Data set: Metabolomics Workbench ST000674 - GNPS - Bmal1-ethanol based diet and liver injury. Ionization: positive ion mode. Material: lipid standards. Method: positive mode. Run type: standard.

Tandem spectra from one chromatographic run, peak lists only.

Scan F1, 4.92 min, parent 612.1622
BIG PEAKS [>33%]:
281.0524 297.0822 355.0712 371.1014 612.1700
MID-SIZE PEAKS [8-33%]:
207.0358 223.0645 266.9977 299.0628 487.0612 595.1422

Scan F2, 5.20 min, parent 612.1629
BIG PEAKS [>33%]:
281.0518 297.0829 355.0710 612.1664
MID-SIZE PEAKS [8-33%]:
207.0329 223.0636 595.1356
SMALL PEAKS [<8%]:
265.0190 266.9976 299.0643 371.1016 373.0804

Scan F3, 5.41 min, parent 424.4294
BIG PEAKS [>33%]:
239.1505 407.3336
MID-SIZE PEAKS [8-33%]:
89.0600 133.0870 407.3562
SMALL PEAKS [<8%]:
59.0639 177.1140 325.3047 389.2598 407.2374

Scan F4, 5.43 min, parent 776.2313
BIG PEAKS [>33%]:
355.0714 371.1027 776.2322
MID-SIZE PEAKS [8-33%]:
267.0000 281.0521 341.0192 429.0897 445.1210 503.1078 741.1959
SMALL PEAKS [<8%]:
147.0661 207.0325 221.0848 223.0641 297.0835 389.1127 415.0382 519.1403

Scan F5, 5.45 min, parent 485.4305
BIG PEAKS [>33%]:
59.0633 425.2668
MID-SIZE PEAKS [8-33%]:
467.3763

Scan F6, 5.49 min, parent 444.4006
BIG PEAKS [>33%]:
185.1158 427.3840
MID-SIZE PEAKS [8-33%]:
88.1136 139.1101 203.1270 297.2465 315.1731 349.2166 367.2296 409.2926
SMALL PEAKS [<8%]:
315.2538

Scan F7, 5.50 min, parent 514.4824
BIG PEAKS [>33%]:
88.1147
MID-SIZE PEAKS [8-33%]:
327.2081 413.2710
SMALL PEAKS [<8%]:
454.3650

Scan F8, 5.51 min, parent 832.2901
BIG PEAKS [>33%]:
832.2993
MID-SIZE PEAKS [8-33%]:
74.1001
SMALL PEAKS [<8%]:
147.0648 184.0731 653.4958 695.3816 797.2375

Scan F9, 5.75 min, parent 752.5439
BIG PEAKS [>33%]:
579.5417 752.5532
MID-SIZE PEAKS [8-33%]:
579.5155 657.2123 671.2430
SMALL PEAKS [<8%]:
100.1109 402.9304 416.9838 418.9630 418.9835 671.2709

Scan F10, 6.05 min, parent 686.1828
BIG PEAKS [>33%]:
355.0712 371.1025 686.1842
MID-SIZE PEAKS [8-33%]:
223.0640 266.9998 281.0522 297.0836 429.0904
SMALL PEAKS [<8%]:
207.0323 341.0208 373.0797 669.1577

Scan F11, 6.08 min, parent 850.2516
BIG PEAKS [>33%]:
355.0714 371.1028 850.2533
MID-SIZE PEAKS [8-33%]:
281.0520 341.0189 429.0903 445.1214 815.2165
SMALL PEAKS [<8%]:
207.0326 221.0851 223.0638 266.9998 297.0824 415.0377 503.1085 519.1402 577.1281

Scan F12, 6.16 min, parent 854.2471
BIG PEAKS [>33%]:
854.2496
MID-SIZE PEAKS [8-33%]:
357.0702 373.1006 819.2145
SMALL PEAKS [<8%]:
281.0514 282.0527 283.0489 341.0201 342.0206 343.0154 355.0708 356.0721 358.0681 359.0673 371.1041 372.1022 374.0987 375.0960 430.0899 431.0876 432.0877 433.0864 445.1229 446.1227 447.1212 448.1197 449.1190 505.1080

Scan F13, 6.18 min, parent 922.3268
BIG PEAKS [>33%]:
922.3289
MID-SIZE PEAKS [8-33%]:
88.1137 802.4926
SMALL PEAKS [<8%]:
88.0802 89.1171 163.0764 489.0560 532.2188 532.2318 579.5375 597.9801 715.4583 744.3496 749.0434 749.0762 802.5247 824.4368 824.4843 826.4734 835.4122 862.4079 862.4348 904.2850

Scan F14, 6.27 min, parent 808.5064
BIG PEAKS [>33%]:
184.0732 721.4794 808.5100
MID-SIZE PEAKS [8-33%]:
537.3380 579.5417 580.5343 650.4411
SMALL PEAKS [<8%]:
100.1142 185.0738 222.0899 354.1398 478.3358 494.2855 537.3588 621.4338 650.4728 666.4337 678.4807 755.2598

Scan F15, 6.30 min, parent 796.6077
BIG PEAKS [>33%]:
579.5350 796.6018
MID-SIZE PEAKS [8-33%]:
262.0506
SMALL PEAKS [<8%]:
327.2885

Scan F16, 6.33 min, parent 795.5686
BIG PEAKS [>33%]:
262.0511 795.5680
SMALL PEAKS [<8%]:
184.9662

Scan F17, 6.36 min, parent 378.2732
BIG PEAKS [>33%]:
378.2728
MID-SIZE PEAKS [8-33%]:
118.9213 162.9489 256.9628 257.9663 279.0995 284.9666 361.1020 361.3300 369.2639
SMALL PEAKS [<8%]:
100.1093 104.1047 121.0953 184.0757 201.0463 222.0247 264.2631 264.2762 282.9889 297.0018 297.0132 299.0071 308.2195 311.0322 343.2941 360.2603

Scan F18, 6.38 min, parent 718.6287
BIG PEAKS [>33%]:
184.0733
MID-SIZE PEAKS [8-33%]:
185.0766
SMALL PEAKS [<8%]:
125.0000 700.5855

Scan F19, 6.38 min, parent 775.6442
BIG PEAKS [>33%]:
717.5931
MID-SIZE PEAKS [8-33%]:
184.0737 775.6483

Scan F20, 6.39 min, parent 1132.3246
BIG PEAKS [>33%]:
739.5737 1132.3302
MID-SIZE PEAKS [8-33%]:
680.5007 740.5764
SMALL PEAKS [<8%]:
556.5021 681.5140 717.5687 717.6108 741.5847 806.5092 808.4999

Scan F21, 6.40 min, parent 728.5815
BIG PEAKS [>33%]:
184.0725 680.5005 717.5911
MID-SIZE PEAKS [8-33%]:
556.5072 718.5927 728.5751
SMALL PEAKS [<8%]:
699.0380

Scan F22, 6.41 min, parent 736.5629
BIG PEAKS [>33%]:
736.5655
MID-SIZE PEAKS [8-33%]:
534.5252
SMALL PEAKS [<8%]:
264.2682 294.2852 346.0066 386.9945 469.8058 516.5122 535.5259 579.5228 579.5451 611.2570 666.4492 696.4687 707.0292 707.5342 734.1913

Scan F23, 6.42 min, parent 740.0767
BIG PEAKS [>33%]:
556.5073 557.5114 680.5005 681.5048
MID-SIZE PEAKS [8-33%]:
740.0745

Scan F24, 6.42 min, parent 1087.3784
BIG PEAKS [>33%]:
717.5914 718.6001 739.5740 1087.3674
MID-SIZE PEAKS [8-33%]:
184.0723 680.5011 740.5740
SMALL PEAKS [<8%]:
681.5037

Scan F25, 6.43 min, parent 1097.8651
BIG PEAKS [>33%]:
739.5745 1097.8646
MID-SIZE PEAKS [8-33%]:
680.5019 740.5776
SMALL PEAKS [<8%]:
556.5074

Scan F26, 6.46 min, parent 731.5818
BIG PEAKS [>33%]:
723.6009 731.5853
MID-SIZE PEAKS [8-33%]:
540.5406 556.5070 664.5279 680.5015
SMALL PEAKS [<8%]:
722.6005 724.6121

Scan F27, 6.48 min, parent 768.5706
BIG PEAKS [>33%]:
579.5368
MID-SIZE PEAKS [8-33%]:
739.5747 751.5503 768.5704
SMALL PEAKS [<8%]:
680.5044

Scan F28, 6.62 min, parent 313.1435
BIG PEAKS [>33%]:
91.0562 149.0247
MID-SIZE PEAKS [8-33%]:
205.0811

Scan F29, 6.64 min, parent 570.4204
BIG PEAKS [>33%]:
570.4221
MID-SIZE PEAKS [8-33%]:
385.2060 459.0261
SMALL PEAKS [<8%]:
103.0345 103.0424 133.0876 147.0649 180.1017 414.9769 428.9814 445.0023 457.0551

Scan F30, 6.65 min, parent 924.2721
BIG PEAKS [>33%]:
355.0711 371.1025 429.0901 924.2701
MID-SIZE PEAKS [8-33%]:
281.0519 341.0187 445.1216 889.2332
SMALL PEAKS [<8%]:
207.0322 221.0847 223.0639 267.0003 297.0834 415.0389 503.1095 519.1407 577.1283 651.1459

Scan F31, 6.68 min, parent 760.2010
BIG PEAKS [>33%]:
355.0709 371.1008 760.2017
MID-SIZE PEAKS [8-33%]:
223.0650 266.9989 281.0513 341.0154 429.0870 445.1136
SMALL PEAKS [<8%]:
207.0297 297.0887 445.1389 447.0920

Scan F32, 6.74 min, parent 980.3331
BIG PEAKS [>33%]:
980.3408
MID-SIZE PEAKS [8-33%]:
74.0977

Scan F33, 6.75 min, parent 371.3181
BIG PEAKS [>33%]:
59.0634
MID-SIZE PEAKS [8-33%]:
89.1208 129.0526
SMALL PEAKS [<8%]:
111.0416

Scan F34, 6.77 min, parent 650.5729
BIG PEAKS [>33%]:
650.5746
MID-SIZE PEAKS [8-33%]:
88.1137 563.3997

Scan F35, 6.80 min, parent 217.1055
BIG PEAKS [>33%]:
98.9755 157.0172 158.0144 217.1022
MID-SIZE PEAKS [8-33%]:
175.9835
SMALL PEAKS [<8%]:
54.9937

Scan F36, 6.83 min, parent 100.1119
BIG PEAKS [>33%]:
55.0583 83.0872 100.1141
SMALL PEAKS [<8%]:
53.0447 58.0313 58.0732

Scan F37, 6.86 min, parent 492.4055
BIG PEAKS [>33%]:
102.1292 475.2966 492.4083
MID-SIZE PEAKS [8-33%]:
307.1042 363.1707 419.2375
SMALL PEAKS [<8%]:
88.1119 251.0379 251.0542 307.1139 419.2583 475.3277

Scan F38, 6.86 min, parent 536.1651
BIG PEAKS [>33%]:
281.0533 415.0375 536.1652
MID-SIZE PEAKS [8-33%]:
326.9648 503.0991 503.1199 519.1579
SMALL PEAKS [<8%]:
73.0506 265.0269 341.0106 399.0241 503.1362 519.1290

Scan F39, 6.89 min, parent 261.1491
BIG PEAKS [>33%]:
98.9762 141.0035 141.0369 159.0309
MID-SIZE PEAKS [8-33%]:
98.0023 140.0045 158.9983 220.0631
SMALL PEAKS [<8%]:
83.0013 99.9788 159.9981 201.0166

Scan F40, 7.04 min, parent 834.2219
BIG PEAKS [>33%]:
834.2201
MID-SIZE PEAKS [8-33%]:
341.0202 355.0679 371.1002 429.0943
SMALL PEAKS [<8%]:
147.0654 184.0733 207.0315 223.0603 266.9985 281.0514 297.0838 356.0704 373.0782 445.1100 445.1278 447.1016 503.1123 519.1448 723.1145 774.4286 796.4102 798.4728

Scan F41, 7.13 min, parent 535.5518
BIG PEAKS [>33%]:
264.2685 265.2722
MID-SIZE PEAKS [8-33%]:
252.2691 253.2723 282.2789 283.2832 517.5161
SMALL PEAKS [<8%]:
505.5192

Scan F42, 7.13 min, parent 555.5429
BIG PEAKS [>33%]:
537.5356
MID-SIZE PEAKS [8-33%]:
264.2688 265.2726 266.2753 267.2783 519.5235 555.5455
SMALL PEAKS [<8%]:
283.2831 284.2832 285.2855 517.5161 535.5217

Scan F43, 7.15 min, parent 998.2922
BIG PEAKS [>33%]:
355.0713 371.1027 998.2881
MID-SIZE PEAKS [8-33%]:
281.0524 341.0194 429.0903 445.1217 503.1100 963.2557
SMALL PEAKS [<8%]:
207.0325 221.0846 223.0641 266.9997 297.0833 415.0379 519.1412 593.1588 725.1677 741.1986 947.2219

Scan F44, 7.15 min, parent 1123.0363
BIG PEAKS [>33%]:
847.2744 1123.0404
MID-SIZE PEAKS [8-33%]:
571.5037 847.7754
SMALL PEAKS [<8%]:
575.5262

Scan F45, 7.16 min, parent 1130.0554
BIG PEAKS [>33%]:
575.5201 576.5226 577.5278 1130.0599
MID-SIZE PEAKS [8-33%]:
574.5186 578.5284

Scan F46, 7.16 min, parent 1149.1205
BIG PEAKS [>33%]:
534.5273 552.5375
MID-SIZE PEAKS [8-33%]:
264.2681 597.5971 1104.0754
SMALL PEAKS [<8%]:
516.5182 1149.1129

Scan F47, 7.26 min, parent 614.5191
BIG PEAKS [>33%]:
614.5196
MID-SIZE PEAKS [8-33%]:
100.1133 563.3411 579.3799
SMALL PEAKS [<8%]:
83.0882 83.0991 89.0600 103.0395 133.0908 175.1013 207.1227 235.1252 252.9893 266.9999 281.0154 295.0312 295.1851 309.0426 309.0699 413.2625 429.2210 429.2383 521.2661 579.4155 597.3863

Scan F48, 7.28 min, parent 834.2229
BIG PEAKS [>33%]:
834.2206
MID-SIZE PEAKS [8-33%]:
355.0695 371.1023 429.0914 445.1231
SMALL PEAKS [<8%]:
207.0334 223.0644 266.9985 281.0517 297.0841 341.0190 447.1064

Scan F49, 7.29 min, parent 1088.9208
BIG PEAKS [>33%]:
537.3962 1088.9261
MID-SIZE PEAKS [8-33%]:
574.5209

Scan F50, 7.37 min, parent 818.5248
BIG PEAKS [>33%]:
758.5023 818.5240
MID-SIZE PEAKS [8-33%]:
715.4620
SMALL PEAKS [<8%]:
445.2044

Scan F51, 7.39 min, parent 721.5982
BIG PEAKS [>33%]:
580.5396
MID-SIZE PEAKS [8-33%]:
579.5375
